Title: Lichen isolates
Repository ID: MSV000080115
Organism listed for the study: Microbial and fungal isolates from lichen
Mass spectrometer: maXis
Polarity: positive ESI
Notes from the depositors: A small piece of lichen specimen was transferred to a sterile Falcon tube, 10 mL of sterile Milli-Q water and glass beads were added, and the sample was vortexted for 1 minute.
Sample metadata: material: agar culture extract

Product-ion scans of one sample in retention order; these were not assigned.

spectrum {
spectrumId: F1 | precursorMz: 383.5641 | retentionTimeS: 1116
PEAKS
111.1157[633]
118.1253[597]
138.9187[512]
140.1197[597]
169.9890[451]
193.1936[500]
212.9588[487]
223.9624[439]
225.2178[475]
238.9288[633]
243.2259[560]
267.7419[426]
269.0066[426]
269.1599[548]
269.9799[609]
270.9878[548]
317.7068[426]
324.8931[451]
327.2716[463]
329.1568[585]
344.0384[475]
348.9866[426]
355.9831[682]
365.2741[463]
365.3121[548]
368.3340[426]
369.2645[999]
369.8975[597]
}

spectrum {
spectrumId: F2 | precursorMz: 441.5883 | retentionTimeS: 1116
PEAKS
205.0004[528]
253.1905[514]
305.1547[528]
334.1826[614]
346.3822[557]
369.1937[642]
373.1496[500]
381.1713[771]
393.9480[728]
407.3127[685]
421.3679[457]
422.3671[828]
426.1662[557]
437.5282[585]
438.5109[628]
439.1417[457]
439.2727[442]
439.3647[385]
439.4104[999]
439.4637[485]
}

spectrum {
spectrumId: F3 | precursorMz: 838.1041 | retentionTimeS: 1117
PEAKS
109.0989[447]
133.0880[400]
165.1137[447]
173.0779[628]
215.1537[457]
234.1612[381]
242.1008[485]
250.1792[400]
293.1996[504]
313.2786[543]
318.2070[400]
357.1516[371]
419.3507[419]
421.2352[999]
422.2363[390]
455.2919[400]
456.3202[466]
483.3196[476]
494.3524[381]
532.7986[466]
533.2856[400]
557.4459[390]
577.3841[457]
668.3954[409]
832.3447[381]
832.6833[371]
834.4684[371]
835.5653[400]
}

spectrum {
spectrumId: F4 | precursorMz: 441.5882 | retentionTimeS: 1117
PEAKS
103.0521[575]
132.0797[493]
235.7527[506]
242.2583[534]
250.0465[684]
314.9495[766]
315.1517[588]
345.1938[534]
347.8755[534]
357.1998[520]
371.3409[547]
399.2121[465]
421.3636[534]
422.3675[575]
439.1387[711]
439.2816[698]
439.3502[479]
439.3822[999]
439.4196[479]
439.4647[506]
}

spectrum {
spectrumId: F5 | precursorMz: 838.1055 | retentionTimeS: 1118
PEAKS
150.0835[318]
173.0794[963]
206.1497[297]
218.1110[405]
221.1783[999]
236.1653[384]
239.0613[355]
240.2372[318]
250.1787[318]
266.1660[608]
290.2798[347]
329.1887[391]
342.2134[340]
362.3008[340]
364.1790[362]
365.1821[340]
365.2354[340]
424.3723[333]
444.3625[362]
449.3128[304]
451.2085[362]
455.2790[804]
455.3222[543]
456.2796[355]
456.3253[413]
457.3150[318]
458.3027[347]
690.4295[297]
}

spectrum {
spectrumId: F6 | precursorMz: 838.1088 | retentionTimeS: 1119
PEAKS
94.0320[196]
123.0693[172]
150.0906[172]
174.0804[155]
181.0503[152]
192.1490[152]
220.1687[262]
221.1760[630]
222.1849[176]
236.1612[289]
250.1774[823]
251.1815[379]
266.1730[320]
294.0715[155]
363.2999[248]
375.2268[172]
395.2432[203]
408.3102[961]
409.3126[220]
413.2236[165]
419.3250[196]
450.1604[176]
455.2824[999]
455.3151[858]
457.2840[365]
700.5031[320]
825.7596[265]
835.6426[162]
}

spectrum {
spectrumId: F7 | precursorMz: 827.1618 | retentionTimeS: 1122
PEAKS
132.1392[142]
136.0745[173]
150.0950[115]
173.1263[113]
192.1372[179]
206.1550[193]
220.1685[171]
221.1745[510]
234.0816[97]
236.1626[259]
245.9482[99]
249.1735[109]
250.1773[477]
251.1815[142]
266.1725[372]
267.1731[90]
362.3004[292]
408.3084[999]
409.3061[290]
410.3091[117]
441.2531[156]
441.2969[553]
442.3025[411]
533.2983[95]
806.3994[92]
823.5691[364]
824.5786[374]
825.5861[138]
}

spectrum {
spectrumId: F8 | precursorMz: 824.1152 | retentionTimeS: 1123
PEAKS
82.0410[387]
135.0786[468]
147.1368[477]
166.0842[405]
174.9852[441]
175.1326[396]
191.1718[405]
217.1089[414]
220.2205[378]
221.1755[378]
222.1841[432]
250.1795[630]
266.1770[387]
266.9644[360]
313.1977[450]
379.9449[450]
408.3133[486]
413.4474[405]
441.2143[369]
441.2975[999]
442.3087[801]
447.9442[423]
459.1346[468]
536.4654[414]
579.2360[360]
584.3566[378]
819.6559[414]
821.6394[432]
}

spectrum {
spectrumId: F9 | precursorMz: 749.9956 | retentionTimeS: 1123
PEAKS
115.0959[336]
127.1175[328]
164.0112[313]
178.1232[343]
185.9942[351]
243.1174[298]
257.2499[343]
264.2471[358]
277.1341[351]
277.2103[291]
320.2690[276]
398.3041[440]
408.3133[284]
434.2134[336]
441.3070[298]
469.3245[433]
497.3165[440]
531.4081[284]
535.4566[276]
611.4785[313]
643.2360[313]
669.8470[284]
703.4310[433]
745.5310[306]
746.4721[537]
747.4649[500]
747.5237[530]
748.4912[999]
}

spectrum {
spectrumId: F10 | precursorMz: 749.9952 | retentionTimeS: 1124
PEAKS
124.9352[611]
176.9965[458]
197.9740[540]
253.0038[494]
261.1368[599]
279.2330[482]
289.3016[564]
300.2013[458]
309.2594[458]
313.2153[494]
315.1903[576]
413.2533[482]
469.3504[682]
535.4708[494]
536.4792[693]
540.8893[611]
593.2594[494]
602.3662[505]
624.4121[470]
703.4996[458]
708.9882[505]
710.3822[505]
712.4678[470]
745.6777[470]
746.4604[999]
746.5273[729]
747.8036[576]
748.0104[505]
}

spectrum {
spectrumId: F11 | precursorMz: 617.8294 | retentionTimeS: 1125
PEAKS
173.0877[366]
180.0910[603]
217.1068[406]
265.2506[524]
267.1627[415]
271.1680[455]
283.2588[465]
376.3041[346]
383.3187[465]
491.3753[475]
532.3167[584]
534.3338[406]
573.5372[346]
584.3903[356]
585.4249[366]
587.4437[346]
599.4934[346]
614.4735[465]
615.3754[505]
615.4719[999]
615.5379[544]
615.5890[257]
}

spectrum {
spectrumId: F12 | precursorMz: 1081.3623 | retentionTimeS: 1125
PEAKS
52.9618[647]
151.1435[552]
217.2778[670]
429.3390[482]
496.2034[458]
496.3123[564]
607.4997[482]
609.4874[505]
655.5873[494]
661.6125[552]
665.5386[517]
703.5155[847]
839.3800[482]
887.5572[623]
939.5227[529]
949.5389[494]
962.6368[505]
982.6505[458]
1058.6830[635]
1062.6337[623]
1076.6123[470]
1076.6573[787]
1077.2684[458]
1077.6394[658]
1078.6842[999]
1079.2415[470]
1079.2872[693]
1079.6021[552]
}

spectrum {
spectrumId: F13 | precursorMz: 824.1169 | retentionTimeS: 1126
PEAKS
150.1300[999]
166.1251[692]
187.1491[569]
218.1084[538]
276.1610[553]
295.1754[630]
302.1521[646]
313.1870[569]
389.2586[784]
393.2137[584]
406.2572[538]
441.3129[476]
533.2993[738]
546.4608[722]
547.3309[615]
555.4650[738]
622.3949[538]
676.5005[461]
747.6183[615]
755.0681[569]
821.5991[538]
822.6161[753]
}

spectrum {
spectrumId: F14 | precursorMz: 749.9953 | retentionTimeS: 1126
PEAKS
117.0938[567]
120.9641[611]
151.1459[522]
217.1017[731]
229.1644[552]
302.1936[522]
312.2616[552]
329.1336[760]
338.3455[552]
414.2163[701]
425.0742[582]
436.5042[507]
501.7855[552]
535.4767[999]
536.5066[805]
537.4979[999]
540.8289[626]
546.8073[462]
589.5093[626]
709.5601[701]
711.4535[522]
712.4409[537]
732.6024[522]
736.6747[552]
747.3463[552]
747.4614[477]
747.6078[418]
748.4509[552]
}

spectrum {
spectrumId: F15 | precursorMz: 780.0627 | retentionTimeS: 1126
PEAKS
145.0996[806]
181.1177[661]
220.1259[612]
361.2089[580]
365.2246[628]
366.1377[999]
395.2483[628]
416.2475[612]
495.4987[822]
699.0155[741]
775.1723[580]
777.8225[741]
}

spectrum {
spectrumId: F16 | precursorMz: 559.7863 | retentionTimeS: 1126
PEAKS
113.0579[859]
130.1570[671]
140.0325[796]
175.1114[687]
185.1566[593]
203.0820[578]
243.9774[624]
251.1935[593]
281.2635[624]
385.8938[640]
431.3530[655]
444.8541[937]
522.4606[562]
543.5485[546]
544.4813[546]
554.5089[624]
556.8680[546]
557.4457[999]
}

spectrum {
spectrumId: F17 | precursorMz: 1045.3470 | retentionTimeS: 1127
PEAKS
240.2311[442]
261.1411[569]
285.2106[430]
318.7285[790]
329.1852[442]
337.2517[511]
375.0964[511]
396.2769[546]
443.2708[442]
469.3410[476]
571.4274[430]
599.4194[593]
601.3771[465]
697.4742[500]
772.4926[453]
801.4656[430]
927.6301[627]
932.5888[442]
971.9546[465]
990.1956[686]
1001.7241[453]
1027.6648[453]
1031.1886[430]
1037.4852[430]
1039.7000[430]
1040.6982[952]
1041.7026[999]
1042.6990[674]
}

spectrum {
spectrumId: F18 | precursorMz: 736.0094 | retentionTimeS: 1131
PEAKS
174.1414[933]
210.1374[649]
212.0627[849]
329.2076[750]
413.3344[616]
441.2946[683]
480.2280[583]
523.4758[783]
563.4991[616]
684.6247[649]
715.5731[716]
733.4280[633]
733.9993[999]
}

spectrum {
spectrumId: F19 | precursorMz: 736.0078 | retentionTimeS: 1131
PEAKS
136.1074[599]
234.1827[649]
237.1393[782]
475.6608[583]
546.8149[749]
547.3036[949]
562.4039[749]
563.3952[599]
588.5537[583]
610.7017[599]
715.6104[599]
732.4916[516]
732.6732[500]
733.5400[999]
734.0209[816]
734.4792[599]
}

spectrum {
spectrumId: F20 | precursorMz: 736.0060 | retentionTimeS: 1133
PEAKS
133.0858[861]
155.0704[637]
184.0646[706]
184.1132[999]
217.1114[706]
288.2908[878]
321.1316[913]
322.2200[706]
337.3074[620]
351.3512[723]
357.3363[620]
413.3297[534]
436.2893[603]
441.2948[620]
455.3103[741]
458.2913[620]
483.3289[706]
524.4734[654]
547.5272[809]
559.0731[723]
566.4030[672]
658.6226[654]
709.1954[637]
717.7039[603]
}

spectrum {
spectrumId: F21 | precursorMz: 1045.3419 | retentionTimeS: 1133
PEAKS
147.0983[567]
175.1301[454]
227.1661[454]
228.1928[465]
245.1850[420]
251.0898[670]
255.2306[511]
294.1922[431]
384.3169[465]
391.2598[522]
421.1458[477]
458.3424[431]
501.2916[465]
535.4801[567]
538.3385[454]
708.4379[500]
814.5458[477]
927.6991[443]
972.6642[567]
1016.6434[431]
1017.6968[465]
1030.6150[545]
1040.7092[704]
1041.7096[999]
1041.8521[431]
1041.8989[579]
1042.7001[772]
1045.3405[500]
}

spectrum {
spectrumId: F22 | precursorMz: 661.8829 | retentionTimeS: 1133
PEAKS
101.0785[405]
231.2083[396]
262.1491[386]
305.3115[368]
337.2051[481]
349.2398[349]
350.3636[339]
363.1747[368]
389.2277[377]
416.3658[377]
419.2697[528]
429.0797[405]
432.3129[433]
440.2046[613]
486.2460[349]
489.9170[368]
498.3424[433]
508.4131[386]
517.6562[377]
521.4488[999]
532.4089[415]
533.4332[339]
605.5108[396]
608.3931[330]
647.6191[405]
658.3776[349]
659.4697[339]
659.8743[368]
}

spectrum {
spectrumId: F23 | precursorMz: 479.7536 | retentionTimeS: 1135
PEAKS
111.1203[160]
125.0980[144]
159.1207[137]
221.1316[140]
225.1320[144]
227.1546[180]
269.3046[134]
280.9906[137]
315.1547[173]
321.3252[999]
322.3283[134]
335.2431[157]
377.1512[150]
420.3592[127]
421.3623[434]
422.3671[235]
423.3814[144]
441.2961[473]
441.3628[144]
442.2928[336]
454.0810[131]
459.3434[144]
461.4283[731]
462.2751[206]
462.4271[529]
463.4045[131]
465.1285[202]
477.3893[284]
}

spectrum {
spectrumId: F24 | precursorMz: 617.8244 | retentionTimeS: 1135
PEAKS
108.0792[699]
122.0832[699]
133.0908[879]
173.0775[719]
217.1084[919]
320.7331[979]
456.8028[739]
471.8683[859]
477.3777[759]
486.3355[839]
548.3389[899]
554.3066[619]
559.4226[500]
560.5856[899]
569.4606[579]
571.4064[779]
573.2914[939]
614.4300[999]
615.4863[759]
}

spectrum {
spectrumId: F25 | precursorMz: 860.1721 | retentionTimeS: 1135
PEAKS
145.0499[51]
165.0095[71]
176.1457[70]
217.8537[47]
264.1477[49]
315.1879[49]
339.2184[60]
369.2486[46]
392.2177[47]
414.8296[46]
439.2878[52]
441.2989[999]
442.3020[313]
443.0322[55]
443.3063[159]
681.6365[59]
683.6223[47]
839.5903[49]
856.8294[51]
857.2002[50]
857.6066[76]
857.6849[43]
857.7905[45]
857.9014[49]
858.1753[51]
858.6250[56]
}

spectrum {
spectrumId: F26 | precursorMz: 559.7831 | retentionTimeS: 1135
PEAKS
253.1281[727]
399.3306[799]
406.2628[999]
452.4374[672]
488.4088[727]
514.3797[581]
540.2990[727]
555.9590[691]
557.3730[599]
557.4501[491]
557.8096[672]
}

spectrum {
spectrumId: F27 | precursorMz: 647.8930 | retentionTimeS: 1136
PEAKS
85.9285[616]
206.1395[753]
211.0736[616]
217.1006[999]
257.0655[643]
299.2620[520]
317.0027[616]
318.9718[506]
388.2402[534]
410.3396[506]
447.9331[506]
491.9594[561]
506.2858[616]
509.4379[561]
522.5810[630]
524.5887[643]
547.4728[657]
557.5070[712]
571.1735[520]
589.5020[794]
619.8685[780]
626.8828[780]
627.4526[561]
637.4533[698]
638.4634[547]
641.4230[575]
645.3631[575]
646.2311[561]
}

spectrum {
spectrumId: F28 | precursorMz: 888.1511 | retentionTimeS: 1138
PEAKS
120.9666[447]
132.8360[458]
184.0730[470]
215.0404[470]
218.1061[505]
349.1931[564]
439.4124[505]
441.2956[916]
443.3228[552]
455.2710[482]
467.2635[588]
467.3146[458]
468.3476[576]
469.3307[999]
470.3282[458]
471.3063[494]
471.3407[611]
524.3739[482]
535.4763[529]
545.3977[611]
561.5087[517]
671.4716[470]
678.4921[458]
698.4756[505]
699.4969[470]
720.4636[870]
802.5112[517]
884.8524[494]
}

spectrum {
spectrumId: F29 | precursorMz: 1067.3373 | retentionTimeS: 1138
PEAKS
223.0647[403]
309.2426[509]
313.2688[423]
319.2202[480]
341.0675[653]
393.1951[346]
443.2872[403]
479.4443[461]
484.3843[432]
520.3812[355]
556.4705[423]
603.2859[394]
607.5157[403]
695.4343[423]
724.4681[624]
818.5245[432]
886.7296[355]
1013.7223[442]
1030.6190[596]
1036.7715[403]
1045.6691[999]
1046.0818[365]
1048.6121[538]
1059.6552[365]
1063.6315[471]
1063.6913[375]
1063.8016[423]
1064.6454[538]
}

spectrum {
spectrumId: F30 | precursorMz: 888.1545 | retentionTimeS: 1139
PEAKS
173.0798[270]
217.1813[294]
222.1501[300]
290.1689[270]
371.2309[306]
373.2886[288]
441.2975[999]
442.3018[343]
443.3100[264]
447.3343[300]
449.3228[288]
455.2738[441]
456.2917[294]
467.3338[515]
467.4175[264]
469.2619[306]
469.3292[454]
470.2968[466]
470.3350[368]
533.3829[331]
551.4966[343]
588.4576[319]
595.4187[300]
724.4937[288]
726.5851[294]
808.1964[313]
846.1738[313]
885.7841[276]
}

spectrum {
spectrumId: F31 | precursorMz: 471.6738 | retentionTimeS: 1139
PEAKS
154.0563[344]
195.9331[370]
210.1029[362]
227.1032[362]
233.2733[301]
242.8820[310]
244.2545[353]
260.1236[310]
321.1673[362]
330.0242[344]
339.2543[327]
353.2822[370]
433.1988[344]
456.3470[396]
459.3910[310]
468.2610[379]
469.2540[525]
469.3027[620]
469.3318[999]
469.3812[431]
}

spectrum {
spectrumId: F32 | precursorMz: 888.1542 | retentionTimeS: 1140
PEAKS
164.0115[348]
261.0376[250]
321.0357[250]
355.2598[238]
360.6504[244]
417.2600[238]
421.2158[319]
441.3016[830]
442.3025[441]
443.3131[325]
455.2793[342]
457.2787[285]
469.2881[517]
469.3299[999]
470.3436[238]
479.2309[285]
505.2335[244]
521.4392[424]
677.5106[244]
678.5224[430]
703.5117[348]
714.1858[261]
725.5403[232]
824.5524[308]
884.7635[354]
885.5905[401]
885.7327[232]
885.7859[383]
}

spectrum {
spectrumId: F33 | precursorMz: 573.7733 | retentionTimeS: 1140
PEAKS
56.9256[999]
121.1089[711]
129.9963[898]
157.0890[829]
173.0878[660]
205.0494[711]
230.1359[677]
259.0948[694]
263.2039[914]
273.2794[694]
294.1653[796]
313.2864[694]
369.2596[745]
385.2385[660]
395.8310[914]
399.3103[694]
414.7683[898]
421.2280[677]
422.2904[728]
428.4787[965]
441.2896[796]
465.8664[677]
487.3666[762]
527.4017[728]
552.4507[779]
563.3725[829]
570.2791[711]
570.8572[948]
}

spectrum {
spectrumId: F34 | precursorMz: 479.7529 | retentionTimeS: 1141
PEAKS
116.9605[135]
125.1096[96]
125.8981[120]
126.0987[103]
133.0883[99]
192.1859[128]
225.1440[197]
237.8081[118]
268.1757[115]
286.1466[113]
291.2514[108]
308.9732[123]
321.3291[330]
322.3271[111]
352.2175[123]
379.3138[118]
421.3671[253]
423.3622[193]
427.3016[137]
441.2244[125]
441.2536[101]
441.3003[999]
442.3020[226]
448.5264[115]
461.4290[727]
462.4320[152]
463.4429[118]
477.4181[140]
}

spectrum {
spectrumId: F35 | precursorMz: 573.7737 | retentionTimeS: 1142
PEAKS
112.9544[999]
121.0979[619]
158.9573[661]
160.9856[591]
174.0838[506]
261.1511[549]
263.1650[521]
266.1656[717]
301.1505[492]
372.1631[577]
389.7344[549]
422.2983[549]
432.3503[492]
441.3084[605]
465.0590[591]
475.3878[732]
527.3757[661]
529.3785[422]
533.3508[661]
569.3857[661]
571.3245[605]
571.4315[900]
571.5026[394]
}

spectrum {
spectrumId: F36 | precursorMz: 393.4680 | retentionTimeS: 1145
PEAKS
62.0342[905]
156.0651[999]
172.1071[679]
249.2077[716]
260.8394[754]
289.1391[792]
299.2815[735]
316.2332[942]
317.2778[735]
347.3123[697]
360.2718[660]
360.4191[773]
369.3428[886]
377.2194[942]
391.2884[961]
}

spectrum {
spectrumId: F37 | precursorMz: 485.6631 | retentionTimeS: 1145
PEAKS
167.0985[552]
239.1995[656]
249.1763[656]
274.9918[567]
315.3069[656]
441.2956[746]
442.2955[999]
443.3075[581]
467.3695[537]
481.8685[596]
482.3228[686]
483.3370[432]
484.1073[850]
}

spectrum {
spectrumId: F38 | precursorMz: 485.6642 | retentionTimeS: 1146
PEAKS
133.1016[677]
200.1408[580]
200.8000[580]
242.2522[564]
276.9879[837]
336.9996[644]
353.2213[999]
356.2643[580]
379.9016[580]
380.0257[564]
394.4808[693]
410.7003[596]
415.3504[580]
415.3910[741]
433.8479[580]
440.4164[564]
441.3058[516]
442.3018[741]
467.3861[580]
468.4190[661]
483.3102[644]
}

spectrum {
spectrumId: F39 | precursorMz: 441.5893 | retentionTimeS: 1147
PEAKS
163.1100[648]
173.0713[740]
203.0703[666]
225.0472[666]
227.2614[833]
283.0339[740]
285.0089[758]
291.7461[925]
315.1635[518]
339.3008[814]
341.0177[795]
342.9905[648]
359.0297[685]
394.3344[814]
421.3824[870]
429.0894[851]
436.2215[999]
438.7934[944]
439.1603[758]
439.3647[648]
439.4189[740]
}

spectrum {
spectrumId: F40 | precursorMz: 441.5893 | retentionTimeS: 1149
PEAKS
150.1621[767]
223.0638[550]
240.1478[608]
261.1089[796]
339.6859[724]
341.0189[449]
359.0369[463]
359.7691[593]
360.0333[565]
364.0425[912]
413.2363[536]
421.3607[680]
422.3991[521]
424.3233[521]
425.4019[608]
429.0911[999]
430.0971[536]
431.3814[608]
438.4060[709]
439.2451[579]
439.3890[883]
}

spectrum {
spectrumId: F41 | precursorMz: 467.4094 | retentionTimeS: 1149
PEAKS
133.0878[303]
134.0858[310]
173.1761[281]
179.1840[331]
212.0999[359]
226.0363[281]
237.9115[274]
294.7069[246]
304.8797[296]
327.1811[267]
331.1048[260]
355.2547[274]
404.2380[296]
409.3626[303]
414.2198[260]
423.2747[253]
424.3724[324]
443.6625[274]
445.7520[331]
449.3866[999]
464.4871[253]
465.1776[281]
465.3841[281]
465.4500[359]
}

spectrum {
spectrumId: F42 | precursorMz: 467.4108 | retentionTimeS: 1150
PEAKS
102.0568[728]
149.1344[728]
158.1825[469]
173.1028[543]
239.1529[382]
264.7352[456]
269.0029[605]
295.1819[506]
305.9646[518]
330.0521[493]
335.3179[752]
360.7770[518]
361.7077[654]
367.6655[617]
419.0486[469]
421.3489[530]
429.3910[654]
449.3696[999]
452.4139[444]
459.6839[456]
464.3755[456]
465.4438[518]
}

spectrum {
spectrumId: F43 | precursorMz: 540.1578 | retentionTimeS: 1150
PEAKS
109.0988[355]
234.0755[380]
273.1895[446]
278.1314[479]
281.2860[338]
299.3088[330]
312.1171[322]
345.1644[322]
346.1447[305]
384.1872[330]
390.7237[413]
425.2050[338]
425.2501[471]
441.3004[446]
455.2241[363]
457.1709[396]
467.2613[528]
500.1816[355]
514.2111[305]
518.2163[314]
525.4065[338]
526.3145[380]
530.7836[305]
535.2439[380]
536.3307[355]
537.5341[520]
538.3047[322]
538.5415[999]
}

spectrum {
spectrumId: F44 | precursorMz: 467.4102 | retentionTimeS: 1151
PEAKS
109.1009[599]
113.8737[999]
183.1314[799]
203.1073[616]
207.0135[866]
227.0306[899]
260.1101[666]
302.9166[682]
331.3512[649]
339.3781[616]
348.3323[633]
355.1123[633]
378.1585[633]
386.2218[599]
399.2651[799]
420.4836[882]
426.2108[799]
428.2960[732]
429.9405[732]
445.2734[599]
447.3247[699]
448.4321[682]
451.3518[599]
457.9112[599]
464.3157[732]
465.2379[682]
465.2894[732]
465.3784[682]
}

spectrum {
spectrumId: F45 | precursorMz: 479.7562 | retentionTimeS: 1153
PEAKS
99.0600[137]
173.0792[160]
225.1457[338]
239.1406[115]
245.2311[179]
278.0949[134]
321.3240[290]
322.3257[306]
323.1340[112]
331.7822[115]
340.2949[150]
393.2132[191]
397.2359[128]
405.3629[112]
414.2926[128]
421.3635[345]
422.3540[201]
441.2977[999]
442.3002[118]
458.7629[124]
461.4306[846]
462.4292[555]
462.4682[271]
463.2271[115]
477.3135[357]
477.3705[140]
477.4144[297]
478.2494[118]
}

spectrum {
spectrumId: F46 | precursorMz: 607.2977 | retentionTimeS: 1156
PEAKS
95.0205[198]
111.1196[193]
150.1248[410]
153.1629[244]
171.1552[221]
173.0800[999]
227.0422[207]
239.0908[193]
266.9928[207]
300.2831[318]
353.1161[221]
355.0693[474]
376.1756[193]
437.3188[221]
441.3014[193]
442.3218[221]
455.2744[295]
468.4097[193]
515.4518[212]
550.4526[198]
552.4851[193]
553.4911[216]
592.4882[290]
595.9162[216]
603.4489[221]
604.4087[382]
604.5638[198]
605.4171[428]
}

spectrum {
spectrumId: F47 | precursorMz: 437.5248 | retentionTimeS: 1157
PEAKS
54.9994[255]
103.9955[310]
115.1255[223]
119.8897[255]
124.0868[304]
146.0981[242]
181.0612[385]
181.9458[248]
198.9911[267]
199.0332[242]
217.1131[223]
259.1161[292]
322.3333[223]
336.2073[248]
340.3462[248]
351.1674[273]
357.3523[999]
358.3597[639]
359.3519[217]
367.7798[403]
375.3583[285]
379.3238[236]
394.1724[223]
395.2595[310]
417.1607[292]
421.3532[695]
435.2864[192]
}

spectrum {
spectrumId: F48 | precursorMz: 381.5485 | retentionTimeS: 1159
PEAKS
173.0714[315]
174.1384[535]
193.2099[368]
239.0084[342]
239.2320[368]
251.1774[368]
266.2947[315]
269.2575[315]
283.1947[377]
286.0210[307]
308.2206[342]
373.8066[456]
379.1205[289]
379.1801[719]
379.2220[999]
379.2845[570]
}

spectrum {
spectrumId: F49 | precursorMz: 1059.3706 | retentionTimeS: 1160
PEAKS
217.1396[475]
250.9694[456]
255.0488[388]
261.1379[446]
282.1042[378]
318.9773[407]
332.8196[417]
495.3564[398]
525.3747[573]
622.3594[437]
637.5555[388]
641.5910[427]
669.4819[660]
699.4964[941]
700.5027[999]
701.4810[456]
724.5037[456]
747.4794[388]
758.9925[485]
890.6349[466]
945.6176[407]
969.0599[398]
996.2404[407]
1044.6478[524]
1054.9813[631]
1055.8611[534]
1057.7839[524]
1057.8347[495]
}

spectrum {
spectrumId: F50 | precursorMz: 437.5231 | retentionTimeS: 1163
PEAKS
46.9594[386]
99.0622[386]
129.1083[294]
134.1000[353]
170.9919[420]
185.1730[319]
243.1020[420]
251.2915[462]
301.3071[327]
309.2421[319]
315.1517[453]
317.2949[437]
329.2509[327]
339.3449[269]
357.2948[361]
357.3624[688]
358.3551[520]
359.3549[529]
381.2905[369]
399.2494[210]
418.3571[319]
419.3506[411]
421.3580[999]
435.2632[411]
}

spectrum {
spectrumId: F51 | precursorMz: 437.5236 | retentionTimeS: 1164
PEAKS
88.9498[189]
127.0729[165]
149.0209[181]
155.1277[209]
173.0812[161]
173.1324[185]
181.0821[169]
187.0762[201]
189.0626[161]
199.0061[193]
231.1755[177]
265.1736[258]
283.2830[189]
305.1626[225]
305.3086[173]
317.2965[169]
340.3405[209]
343.0437[165]
357.3531[999]
358.3536[290]
390.3597[185]
396.4306[189]
404.0798[173]
408.1416[290]
421.3649[181]
434.2975[201]
434.3804[169]
435.3898[173]
}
